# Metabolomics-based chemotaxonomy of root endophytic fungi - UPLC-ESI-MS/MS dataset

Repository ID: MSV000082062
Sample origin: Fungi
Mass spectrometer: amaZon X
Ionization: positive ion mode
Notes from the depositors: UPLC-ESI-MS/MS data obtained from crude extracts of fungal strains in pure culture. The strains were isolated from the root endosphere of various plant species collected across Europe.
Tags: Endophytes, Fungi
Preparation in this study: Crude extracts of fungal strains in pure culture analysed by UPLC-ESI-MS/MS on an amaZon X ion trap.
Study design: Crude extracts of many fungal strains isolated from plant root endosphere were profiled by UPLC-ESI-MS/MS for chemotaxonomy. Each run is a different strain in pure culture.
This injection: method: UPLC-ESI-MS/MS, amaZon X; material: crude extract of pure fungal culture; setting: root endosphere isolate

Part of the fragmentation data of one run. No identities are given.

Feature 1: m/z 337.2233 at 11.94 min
170.943; 142 / 184.977; 84 / 188.989; 86 / 190.972; 90 / 199.018; 82
212.943; 88 / 223.035; 124 / 224.971; 999 / 225.998; 80 / 227.022; 489
228.025; 82 / 228.954; 103 / 263.275; 88 / 279.037; 957 / 280.058; 245
281.063; 559 / 331.073; 97 / 333.122; 86

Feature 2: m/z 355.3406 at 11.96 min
136.944; 83 / 151.151; 58 / 158.099; 57 / 163.115; 87 / 165.197; 178
175.027; 70 / 226.116; 51 / 245.254; 413 / 263.196; 999 / 265.124; 84
268.988; 115 / 271.029; 90 / 272.040; 62 / 279.171; 71 / 281.145; 110
285.008; 65 / 336.199; 217 / 337.238; 894

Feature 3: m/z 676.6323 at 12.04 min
218.100; 158 / 232.134; 80 / 236.092; 34 / 336.154; 792 / 337.153; 142
350.175; 490 / 351.171; 116 / 354.170; 109 / 368.138; 82 / 449.273; 190
450.239; 35 / 463.280; 279 / 464.218; 63 / 549.238; 453 / 550.249; 102
563.270; 999 / 564.295; 214 / 565.305; 56

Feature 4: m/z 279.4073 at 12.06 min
109.119; 999 / 123.091; 776 / 133.111; 469 / 137.119; 574 / 148.999; 288
151.167; 394 / 161.186; 297 / 163.143; 657 / 165.156; 496 / 177.095; 390
187.113; 679 / 195.160; 333 / 205.171; 364 / 219.134; 437 / 223.140; 308
243.155; 906 / 261.168; 939 / 263.248; 389

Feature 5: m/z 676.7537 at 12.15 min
196.097; 35 / 218.054; 124 / 232.105; 100 / 236.001; 37 / 336.154; 920
337.144; 206 / 350.165; 513 / 351.116; 119 / 354.167; 72 / 368.184; 40
449.165; 102 / 463.237; 403 / 464.269; 42 / 549.273; 549 / 550.232; 101
563.241; 999 / 564.277; 262 / 565.285; 83

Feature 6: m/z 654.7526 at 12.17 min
196.084; 680 / 197.027; 62 / 200.135; 67 / 210.106; 999 / 211.106; 128
214.076; 485 / 228.116; 223 / 328.049; 65 / 427.262; 113 / 428.196; 77
441.243; 241 / 527.239; 218 / 541.248; 280 / 541.405; 73 / 542.320; 87
543.282; 57 / 626.277; 135 / 636.330; 61

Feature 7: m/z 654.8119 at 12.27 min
186.177; 82 / 196.139; 957 / 197.088; 90 / 210.111; 999 / 211.162; 78
214.089; 675 / 228.107; 252 / 427.280; 206 / 441.216; 315 / 527.236; 307
528.247; 142 / 541.315; 474 / 542.239; 127 / 609.247; 85 / 626.363; 169
635.392; 114 / 636.268; 219 / 637.304; 118

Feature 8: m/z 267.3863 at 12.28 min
150.929; 29 / 157.056; 80 / 173.147; 28 / 179.053; 30 / 194.030; 27
207.058; 113 / 209.186; 48 / 211.044; 87 / 218.209; 41 / 221.147; 43
223.202; 30 / 225.117; 30 / 234.158; 55 / 247.222; 76 / 248.148; 71
249.122; 999 / 250.079; 102 / 251.177; 27

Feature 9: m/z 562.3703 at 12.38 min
197.984; 26 / 237.975; 54 / 252.023; 46 / 265.131; 29 / 306.135; 92
308.078; 999 / 309.059; 101 / 327.162; 50 / 327.826; 27 / 328.250; 33
355.215; 32 / 355.435; 33 / 355.711; 35 / 406.238; 104 / 477.263; 39
501.299; 23 / 543.319; 52 / 546.542; 25

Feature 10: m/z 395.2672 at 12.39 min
201.102; 75 / 223.045; 114 / 241.162; 159 / 249.082; 79 / 251.112; 318
253.148; 97 / 267.124; 133 / 268.168; 80 / 269.173; 507 / 283.238; 77
293.149; 179 / 307.165; 108 / 311.221; 859 / 325.288; 93 / 375.321; 210
376.293; 219 / 377.291; 999 / 378.246; 175

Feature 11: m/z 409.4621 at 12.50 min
195.100; 49 / 199.134; 75 / 211.120; 543 / 212.091; 100 / 213.109; 68
223.042; 48 / 225.153; 86 / 245.120; 52 / 251.111; 97 / 253.145; 47
267.090; 110 / 269.147; 999 / 270.151; 203 / 281.172; 60 / 285.140; 87
321.221; 51 / 391.270; 223 / 392.259; 87

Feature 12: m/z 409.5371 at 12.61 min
173.047; 106 / 211.077; 761 / 212.126; 99 / 215.187; 108 / 225.100; 119
265.086; 191 / 267.161; 193 / 269.150; 999 / 270.241; 117 / 283.231; 125
284.181; 97 / 285.097; 138 / 295.143; 120 / 297.178; 101 / 335.222; 95
391.266; 945 / 392.259; 275 / 393.281; 274
